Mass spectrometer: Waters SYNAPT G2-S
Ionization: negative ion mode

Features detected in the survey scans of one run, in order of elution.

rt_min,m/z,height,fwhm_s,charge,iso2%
2.55,208.061,1.6e3,5,-,-
2.55,377.181,9.5e2,12,-,-
2.55,420.130,9.0e2,4,-,-
2.55,287.056,8.1e2,12,-,-
2.55,288.091,6.7e2,7,-,-
2.55,289.165,6.5e2,8,-,-
2.55,244.992,4.8e2,13,-,-
2.55,149.060,4.1e2,15,-,-
2.57,595.130,2.6e3,6,-,-
2.57,241.108,1.7e3,5,-,-
2.57,669.204,1.5e3,4,1,-
2.57,334.133,1.3e3,8,-,-
2.57,311.072,1.1e3,8,-,-
2.57,139.039,9.2e2,10,-,-
2.57,244.000,7.8e2,16,-,-
2.57,355.138,7.3e2,7,-,-
2.57,407.192,6.5e2,12,-,-
2.57,493.173,4.6e2,6,-,-
2.57,575.175,2.6e2,9,-,-
2.60,294.098,2.2e3,5,-,-
2.60,332.118,2.1e3,9,-,-
2.60,292.122,2.1e3,5,-,-
2.60,187.097,1.6e3,4,-,-
2.60,681.132,9.0e2,7,-,-
2.60,178.027,6.1e2,10,-,-
2.60,345.040,5.2e2,11,-,-
2.60,661.107,3.9e2,16,-,-
2.61,335.125,3.8e3,5,-,-
2.61,317.123,2.9e3,6,1,-
2.61,337.149,2.0e3,5,-,-
2.61,590.284,1.9e3,20,1,-
2.61,387.129,1.9e3,5,-,-
2.61,349.149,1.5e3,3,-,-
2.61,367.013,1.1e3,15,-,-
2.61,389.140,6.0e2,8,-,-
2.61,281.102,4.7e2,5,-,-
2.61,457.173,3.0e2,7,-,-
2.63,275.104,3.9e3,3,-,-
2.63,107.050,2.6e3,3,-,-
2.63,467.040,1.7e3,6,-,-
2.63,151.040,1.6e3,5,-,-
2.63,343.139,9.8e2,9,-,-
2.63,134.036,7.9e2,13,-,-
2.63,183.102,6.8e2,6,-,-
2.63,262.987,4.8e2,8,-,-
2.63,199.006,2.8e2,12,-,-
2.65,201.113,3.0e3,4,-,-
2.65,179.034,2.2e3,17,-,-
2.65,264.089,1.6e3,4,-,-
2.65,431.192,1.5e3,5,1,-
2.65,358.198,9.8e2,3,-,-
2.65,383.135,9.7e2,3,-,-
2.65,269.045,7.7e2,4,-,-
2.65,477.103,6.8e2,4,-,-
2.65,301.087,6.0e2,5,-,-
2.65,313.167,6.0e2,35,-,-
2.65,479.154,5.1e2,5,-,-
2.65,236.056,4.7e2,18,-,-
2.65,299.149,3.9e2,12,-,-
2.65,243.033,3.4e2,16,-,-
2.65,303.180,3.1e2,8,-,-
2.65,261.044,2.6e2,10,-,-
2.67,419.135,3.5e3,3,-,-
2.67,397.151,2.7e3,4,-,-
2.67,309.145,1.5e3,6,-,-
2.67,253.119,1.4e3,3,-,-
2.67,565.120,1.4e3,7,-,-
2.67,141.055,1.3e3,3,-,-
2.67,525.162,1.2e3,5,-,-
2.67,245.139,9.6e2,7,-,-
2.67,225.089,5.2e2,6,-,-
2.67,181.086,3.9e2,6,-,-
2.67,153.092,3.5e2,7,-,-
2.67,461.240,3.4e2,19,-,-
2.67,257.049,3.2e2,17,-,-
2.67,255.123,3.1e2,25,-,-
2.68,325.093,4.1e3,4,-,-
2.68,228.124,3.9e3,3,-,-
2.68,333.155,2.8e3,5,-,-
2.68,241.108,2.2e3,5,-,-
2.68,665.172,2.0e3,4,-,-
2.68,358.128,1.5e3,4,-,-
2.68,355.103,1.3e3,4,-,-
2.68,290.108,7.9e2,4,-,-
2.68,273.170,6.1e2,6,-,-
2.68,275.112,4.9e2,7,-,-
2.68,477.067,3.9e2,4,-,-
2.68,370.121,3.6e2,16,-,-
2.68,381.119,3.1e2,12,-,-
2.68,679.261,2.8e2,5,-,-
2.70,227.129,4.3e3,5,-,-
2.70,127.076,2.7e3,4,-,-
2.70,365.085,1.4e3,4,-,-
2.70,609.182,1.4e3,4,-,-
2.70,358.096,7.9e2,4,-,-
2.72,395.029,1.4e3,15,-,-
2.72,477.175,1.2e3,6,-,-
2.72,231.124,1.2e3,9,-,-
2.72,402.044,8.7e2,10,-,-
2.72,257.139,4.4e2,7,-,-
2.72,459.150,4.1e2,4,-,-
2.72,495.149,3.6e2,8,-,-
2.72,289.002,3.5e2,13,-,-
2.72,449.202,3.1e2,11,-,-
2.72,260.150,2.7e2,28,-,-
2.74,306.138,4.0e3,4,-,-
2.74,299.077,3.8e3,5,-,-
2.74,359.134,3.6e3,6,-,-
2.74,162.022,2.5e3,5,-,-
2.74,385.112,2.5e3,5,1,-
2.74,164.071,2.1e3,6,-,-
2.74,549.161,2.1e3,5,-,-
2.74,204.067,1.3e3,6,-,-
2.74,242.012,9.9e2,12,-,-
2.74,261.134,9.6e2,11,-,-
2.74,216.981,8.9e2,16,-,-
2.74,593.149,8.8e2,9,-,-
2.74,257.013,7.1e2,27,-,-
2.74,229.107,5.4e2,6,-,-
2.74,274.074,3.8e2,5,-,-
2.74,129.019,3.3e2,19,-,-
2.74,362.164,2.2e2,16,-,-
2.75,334.132,4.3e3,5,-,-
2.75,111.081,2.3e3,4,-,-
2.75,320.117,1.8e3,6,-,-
2.75,341.124,1.7e3,5,-,-
2.75,256.119,1.5e3,9,-,-
2.75,429.212,1.1e3,5,-,-
2.75,204.030,5.9e2,20,-,-
2.75,215.128,5.8e2,7,-,-
2.75,301.127,5.2e2,12,-,-
2.75,445.209,5.1e2,7,-,-
2.75,294.083,4.9e2,7,-,-
2.75,162.056,4.6e2,8,-,-
2.75,124.048,4.4e2,25,-,-
2.75,301.057,4.1e2,28,-,-
2.78,307.139,2.9e3,5,-,-
2.78,332.117,1.3e3,8,-,-
2.78,379.161,1.1e3,5,-,-
2.78,441.177,8.3e2,13,-,-
2.78,180.114,6.9e2,6,-,-
2.78,447.223,6.5e2,8,-,-
2.78,388.160,5.4e2,7,-,-
2.78,365.140,3.8e2,12,-,-
2.78,637.102,3.1e2,14,-,-
2.78,447.186,3.0e2,10,-,-
2.80,378.159,2.2e3,5,-,-
2.80,369.117,1.5e3,5,-,-
2.80,429.175,1.2e3,5,-,-
2.80,405.176,1.1e3,5,-,-
2.80,137.024,8.1e2,7,-,-
2.80,357.155,7.5e2,3,-,-
2.80,285.040,5.6e2,4,-,-
2.80,593.073,3.6e2,6,-,-
2.82,195.066,2.8e3,4,-,-
2.82,136.040,1.1e3,5,-,-
2.82,748.190,3.8e2,6,-,-
2.83,488.156,4.2e3,4,1,-
2.83,453.080,2.0e3,4,-,-
2.83,291.134,1.7e3,4,-,-
2.83,644.108,1.2e3,3,-,-
2.83,461.070,9.7e2,7,-,-
2.83,307.176,7.7e2,12,-,-
2.83,255.066,7.1e2,7,-,-
2.83,340.187,3.7e2,6,-,-
2.83,281.140,3.6e2,8,-,-
2.83,262.111,2.7e2,5,-,-
2.83,413.181,2.2e2,8,-,-
2.85,121.065,4.2e3,4,-,-
2.85,293.015,4.2e3,12,1,12
2.85,418.208,3.0e3,4,-,-
2.85,202.108,2.3e3,3,-,-
2.85,166.059,1.9e3,4,-,-
2.85,243.123,1.6e3,6,-,-
2.85,467.060,1.6e3,4,-,-
2.85,213.076,1.2e3,10,-,-
2.85,392.138,7.5e2,6,-,-
2.85,358.197,6.2e2,4,-,-
2.85,521.062,6.1e2,4,-,-
2.85,301.165,5.0e2,18,-,-
2.85,304.121,5.0e2,16,-,-
2.85,393.173,4.7e2,3,-,-
2.85,427.070,3.9e2,21,-,-
2.85,269.138,3.9e2,17,-,-
2.85,288.088,3.2e2,5,-,-
2.85,181.013,3.0e2,13,-,-
2.85,680.067,2.9e2,4,-,-
2.87,373.150,4.0e3,4,-,-
2.87,263.150,1.9e3,5,-,-
2.87,251.103,1.7e3,3,-,-
2.87,213.113,1.3e3,4,-,-
2.87,257.102,1.2e3,4,-,-
2.87,282.968,1.1e3,10,-,-
2.87,227.129,1.1e3,3,-,-
2.87,295.129,9.5e2,5,-,-
2.87,382.062,8.4e2,4,-,-
2.87,291.109,7.1e2,4,-,-
2.87,367.142,6.2e2,19,-,-
2.87,513.013,5.8e2,15,-,-
2.87,187.133,3.9e2,4,-,-
